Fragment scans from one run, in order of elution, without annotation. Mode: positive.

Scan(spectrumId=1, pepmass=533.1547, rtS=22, mz=[441.0894, 400.0823, 399.0800, 381.0694, 362.0996, 351.0610, 321.0489, 309.0508, 297.0491, 291.0355, 282.0720, 281.0712, 279.0378, 272.0637, 261.0274, 249.0272, 219.0169, 209.0488, 201.0113, 200.0439, 191.0394, 182.0354, 170.0324, 161.0238, 155.0278, 145.0492, 127.0398, 85.0298], height=[10, 4, 17, 8, 26, 7, 8, 6, 3, 10, 12, 100, 24, 31, 14, 10, 11, 37, 3, 70, 69, 19, 6, 6, 9, 9, 19, 5])

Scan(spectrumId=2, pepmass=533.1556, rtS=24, mz=[441.0947, 399.0817, 381.0667, 362.0970, 351.0546, 321.0520, 291.0394, 281.0696, 279.0371, 273.0309, 272.0632, 263.0543, 261.0256, 249.0294, 231.0187, 219.0171, 209.0473, 201.0118, 200.0445, 192.0438, 191.0400, 189.0106, 182.0346, 170.0340, 155.0292, 145.0473, 127.0377, 97.0299], height=[20, 14, 5, 22, 9, 12, 9, 84, 25, 5, 29, 7, 19, 8, 5, 15, 26, 5, 100, 10, 65, 5, 18, 6, 6, 10, 11, 7])

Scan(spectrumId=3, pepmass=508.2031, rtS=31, mz=[345.1310, 261.0207, 167.0893, 166.0858, 149.0604, 139.0410, 121.0849, 120.0804, 107.0513], height=[7, 3, 12, 100, 7, 7, 14, 76, 3])

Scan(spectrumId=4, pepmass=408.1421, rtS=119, mz=[320.1120, 287.0699, 269.0501, 241.0760, 235.0809, 233.0714, 232.0722, 223.0672, 218.0716, 217.0692, 204.0628, 196.0897, 196.0486, 195.0866, 175.0468, 166.0418, 144.0386], height=[16, 5, 7, 39, 20, 5, 40, 6, 12, 100, 15, 5, 7, 23, 7, 5, 10])

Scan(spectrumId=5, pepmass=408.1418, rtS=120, mz=[320.1058, 287.0653, 273.0529, 269.0553, 258.0944, 251.0451, 242.0784, 241.0760, 235.0796, 232.2848, 232.2392, 232.0719, 223.0651, 218.0727, 217.0697, 210.0773, 204.0622, 201.0750, 195.0880, 194.0804, 175.0499, 166.0443, 161.0536, 153.0412, 144.0393, 138.0667], height=[17, 9, 5, 7, 3, 3, 3, 47, 29, 3, 3, 63, 9, 9, 100, 7, 10, 4, 16, 5, 5, 13, 3, 7, 5, 4])

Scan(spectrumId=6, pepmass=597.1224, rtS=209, mz=[429.0836, 415.0984, 411.0781, 397.0925, 385.0891, 383.0774, 379.0835, 371.0772, 369.0576, 367.0814, 349.0703, 339.0859, 338.0698, 337.0694, 325.0717, 314.0721, 313.0719, 283.0602, 236.0631, 235.0599, 221.0425, 219.0291, 195.0287, 189.0485, 163.0392, 151.0367, 140.0412, 139.0394], height=[7, 7, 4, 7, 6, 6, 5, 4, 3, 7, 3, 4, 3, 9, 7, 4, 11, 8, 4, 13, 3, 3, 4, 3, 10, 4, 6, 100])

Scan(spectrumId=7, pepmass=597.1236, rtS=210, mz=[433.1148, 429.0778, 415.0957, 397.0908, 385.0912, 383.0835, 379.0820, 367.0779, 339.0861, 337.0713, 325.0656, 313.0709, 297.0668, 283.0641, 235.0608, 234.0500, 221.0460, 219.0260, 195.0283, 181.0490, 163.0400, 151.0387, 140.0414, 139.0384, 102.0929], height=[5, 8, 6, 7, 6, 4, 5, 6, 5, 9, 4, 21, 4, 5, 14, 3, 6, 4, 8, 4, 12, 6, 8, 100, 4])

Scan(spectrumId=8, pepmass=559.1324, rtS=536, mz=[559.1318, 365.1015, 358.0703, 357.0739, 356.0648, 355.0691, 301.0582, 300.0605, 299.0569, 287.0075, 286.0059, 285.0100, 267.9976, 227.0453, 225.0595, 224.0618, 223.0648], height=[100, 3, 4, 10, 4, 3, 9, 3, 4, 3, 3, 3, 2, 3, 8, 5, 9])

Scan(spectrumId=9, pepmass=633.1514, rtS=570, mz=[633.1511, 431.0937, 373.0970, 372.1072, 371.1053, 365.1106, 361.0273, 360.0271, 359.0321, 358.0681, 357.0650, 356.0689, 355.0700, 302.0617, 301.0621, 300.0741, 299.0587, 297.0828, 287.0063, 286.0058, 285.0090, 281.0458, 225.0608, 224.0639, 223.0642, 167.0558], height=[100, 3, 5, 2, 4, 3, 4, 3, 4, 6, 12, 10, 8, 2, 6, 3, 7, 2, 6, 2, 8, 2, 4, 4, 8, 2])

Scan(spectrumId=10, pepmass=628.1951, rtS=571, mz=[430.0915, 429.0874, 373.0844, 372.1037, 371.1006, 360.0325, 359.0301, 357.0680, 356.0724, 355.0696, 303.0218, 301.0632, 300.0624, 299.0610, 297.0814, 287.0075, 286.0078, 285.0096, 281.0507, 266.9986, 227.0397, 226.0440, 225.0437, 224.0657, 223.0631, 167.0553, 149.0430, 73.0475], height=[6, 13, 6, 10, 29, 9, 23, 23, 35, 100, 5, 7, 13, 58, 6, 5, 4, 32, 10, 7, 4, 6, 25, 14, 60, 7, 9, 5])

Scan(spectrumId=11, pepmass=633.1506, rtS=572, mz=[633.1511, 432.0782, 374.0971, 373.1006, 372.1115, 361.0311, 359.0305, 358.0677, 357.0685, 356.0667, 355.0670, 343.0155, 301.0599, 300.0693, 299.0605, 287.0090, 286.0157, 285.0109, 226.0544, 225.0633, 225.0422, 224.0695, 223.0989, 223.0651, 207.0284, 149.0471, 73.0475], height=[100, 3, 3, 4, 2, 5, 4, 7, 15, 8, 9, 3, 9, 3, 10, 7, 4, 7, 3, 3, 5, 5, 3, 11, 3, 2, 4])

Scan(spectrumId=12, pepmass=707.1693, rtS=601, mz=[707.1691, 431.0905, 430.0849, 373.0998, 372.1009, 371.1056, 362.0241, 361.0274, 360.0291, 359.0300, 358.0674, 357.0699, 357.0257, 356.0688, 355.0700, 343.0154, 341.0139, 301.0595, 300.0582, 299.0619, 287.0062, 285.0092, 225.0476, 224.0674, 223.0635, 168.0563, 149.0435, 73.0479], height=[100, 4, 2, 3, 1, 2, 2, 6, 4, 5, 5, 17, 2, 9, 10, 2, 2, 7, 5, 5, 3, 3, 5, 3, 7, 1, 2, 2])

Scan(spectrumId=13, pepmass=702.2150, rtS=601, mz=[445.1223, 431.0916, 430.0919, 429.0878, 373.0927, 372.1014, 371.1010, 361.0272, 360.0308, 359.0288, 357.0692, 356.0711, 355.0702, 341.0173, 301.0616, 300.0657, 299.0625, 298.0852, 297.0804, 287.0078, 285.0082, 281.0517, 267.0025, 225.0431, 224.0661, 223.0643, 167.0553, 149.0439], height=[11, 8, 9, 16, 6, 13, 21, 9, 12, 42, 20, 31, 100, 10, 8, 13, 54, 4, 7, 4, 23, 14, 4, 20, 9, 45, 8, 7])

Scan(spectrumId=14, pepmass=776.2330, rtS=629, mz=[445.1224, 431.0876, 430.0893, 429.0905, 415.0388, 373.0905, 372.1021, 371.1004, 361.0247, 360.0312, 359.0285, 357.0685, 356.0700, 355.0694, 341.0192, 301.0593, 300.0620, 299.0621, 298.0815, 297.0811, 286.0132, 285.0117, 281.0501, 225.0424, 224.0626, 223.0644, 167.0555, 149.0463], height=[9, 8, 12, 20, 6, 10, 11, 42, 7, 14, 39, 20, 34, 100, 10, 8, 14, 42, 7, 10, 6, 18, 12, 11, 6, 36, 8, 6])

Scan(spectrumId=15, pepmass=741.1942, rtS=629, mz=[503.1073, 430.1000, 429.0875, 417.0385, 416.0389, 415.0372, 361.0277, 360.0302, 359.0287, 356.0714, 355.0699, 344.9782, 341.0161, 326.9667, 301.0576, 300.0598, 299.0612, 285.0090, 281.0524, 241.0916, 240.0950, 239.0962, 226.0424, 225.0423, 221.0864, 167.0559, 149.0455, 147.0645], height=[7, 6, 11, 8, 12, 36, 12, 21, 53, 10, 27, 16, 14, 6, 15, 25, 100, 13, 25, 5, 8, 35, 6, 21, 9, 35, 37, 8])

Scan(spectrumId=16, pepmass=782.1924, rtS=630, mz=[782.1876, 447.1250, 432.0849, 431.0887, 430.0896, 374.0954, 373.0987, 372.0959, 371.1039, 362.0368, 361.0273, 360.0333, 359.0644, 359.0305, 358.0659, 357.0664, 356.0683, 355.0725, 301.0593, 300.0641, 299.0642, 286.0114, 227.0401, 225.0439, 224.0574, 223.0638, 184.0750, 167.0564], height=[100, 4, 3, 4, 3, 4, 5, 3, 4, 3, 8, 6, 3, 4, 6, 15, 8, 10, 7, 8, 6, 2, 3, 5, 2, 4, 5, 4])

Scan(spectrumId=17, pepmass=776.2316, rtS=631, mz=[445.1198, 431.0845, 430.0858, 429.0891, 372.1050, 371.1010, 361.0285, 360.0294, 359.0292, 357.0688, 356.0713, 356.0367, 355.0697, 341.0165, 301.0624, 300.0674, 299.0611, 298.0830, 297.0845, 286.0090, 285.0073, 281.0534, 267.9948, 225.0457, 224.0650, 223.0628, 167.0543, 149.0440], height=[7, 4, 7, 19, 14, 37, 7, 13, 48, 20, 29, 7, 100, 14, 7, 13, 58, 6, 13, 8, 23, 10, 4, 19, 5, 36, 8, 9])

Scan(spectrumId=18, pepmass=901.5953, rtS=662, mz=[901.5966, 899.6273, 899.1371, 879.5840, 707.4576, 649.4113, 592.3772, 591.3692, 533.3414, 475.2813, 359.2029, 200.1190, 157.1229], height=[100, 2, 3, 2, 3, 3, 3, 2, 2, 2, 2, 3, 2])

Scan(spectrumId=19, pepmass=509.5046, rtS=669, mz=[311.3123, 310.3144, 299.3046, 283.2812, 282.2791, 281.2955, 271.2742, 255.2510, 254.2495, 253.2635, 243.2435, 226.2138], height=[6, 21, 10, 29, 84, 14, 14, 22, 100, 14, 6, 17])

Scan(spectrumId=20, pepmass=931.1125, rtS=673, mz=[931.1175, 882.5986, 881.5787, 823.5394, 766.4965, 765.4978, 707.4617, 649.4088, 603.5337, 598.4976, 591.3704, 579.5318, 578.5209, 577.5143, 575.5012, 533.3329, 417.2439, 229.1396, 157.1231], height=[100, 3, 3, 2, 2, 3, 5, 4, 7, 2, 3, 2, 2, 4, 3, 3, 3, 3, 3])

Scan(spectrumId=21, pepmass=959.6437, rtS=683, mz=[959.6396, 823.5506, 765.4888, 649.4155, 603.5439, 601.5259, 591.3759, 533.3425, 533.3104, 417.2488, 359.1983], height=[100, 3, 3, 4, 3, 3, 4, 3, 3, 3, 3])

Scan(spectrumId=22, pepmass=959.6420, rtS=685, mz=[959.6389, 957.6588, 957.6204, 957.1569, 903.7521, 649.4150, 604.5361, 603.5302, 591.3710, 533.3340, 475.2895, 87.0442], height=[100, 4, 3, 5, 4, 4, 3, 4, 3, 6, 4, 5])

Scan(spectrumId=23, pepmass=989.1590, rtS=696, mz=[989.1631, 986.6755, 823.5437, 765.4836, 708.4573, 649.4117, 591.3651, 534.3378, 307.2599, 261.1701], height=[100, 5, 5, 5, 4, 6, 5, 4, 5, 5])

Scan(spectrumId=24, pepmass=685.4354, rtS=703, mz=[685.4360], height=[100])

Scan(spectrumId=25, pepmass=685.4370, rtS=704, mz=[685.4365], height=[100])

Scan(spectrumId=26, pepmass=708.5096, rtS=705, mz=[705.5622, 705.4625, 665.4630, 664.4579, 663.4557, 609.3966, 608.3975, 607.3915, 553.3295, 552.3354, 551.3287, 496.2707, 495.2671, 439.2026], height=[5, 5, 7, 34, 79, 9, 37, 100, 5, 26, 81, 16, 66, 4])

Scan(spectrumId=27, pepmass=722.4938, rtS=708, mz=[687.4436, 686.4384, 685.4355, 664.4529, 663.4542, 608.3893, 607.3945, 552.3305, 551.3283, 496.2705, 495.2658, 439.2088], height=[2, 27, 100, 4, 8, 4, 9, 4, 12, 2, 9, 1])

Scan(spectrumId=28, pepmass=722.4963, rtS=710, mz=[687.4343, 686.4410, 685.4371, 664.4609, 663.4561, 608.3986, 607.3885, 552.3364, 551.3275, 495.2763], height=[5, 26, 100, 4, 8, 6, 14, 4, 14, 7])

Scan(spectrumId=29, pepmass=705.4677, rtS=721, mz=[705.4673, 690.7980, 690.4726, 690.4253, 551.3289, 539.3427, 533.3350, 475.2903, 453.2910], height=[100, 9, 6, 6, 8, 8, 8, 8, 6])

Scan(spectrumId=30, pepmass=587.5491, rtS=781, mz=[587.5486, 587.4578, 587.4142], height=[100, 3, 2])

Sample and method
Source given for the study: food fermentation metagenome
Acquired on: maXis
Preparation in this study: Standard ethanol extraction; C18 reversed-phase UHPLC, Bruker maXis Impact QTOF, positive polarity LC-MS/MS.
Extract: ethanol
Material: green tea with sugar
Method: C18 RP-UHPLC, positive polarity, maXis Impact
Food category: Tea_leaf_presweetened_with_sugar
Study: GFOP - Food - Plate18 fermentedLQ
Tags: Global FoodOmics, GFOP, food, fermented, liquid, beverage
MassIVE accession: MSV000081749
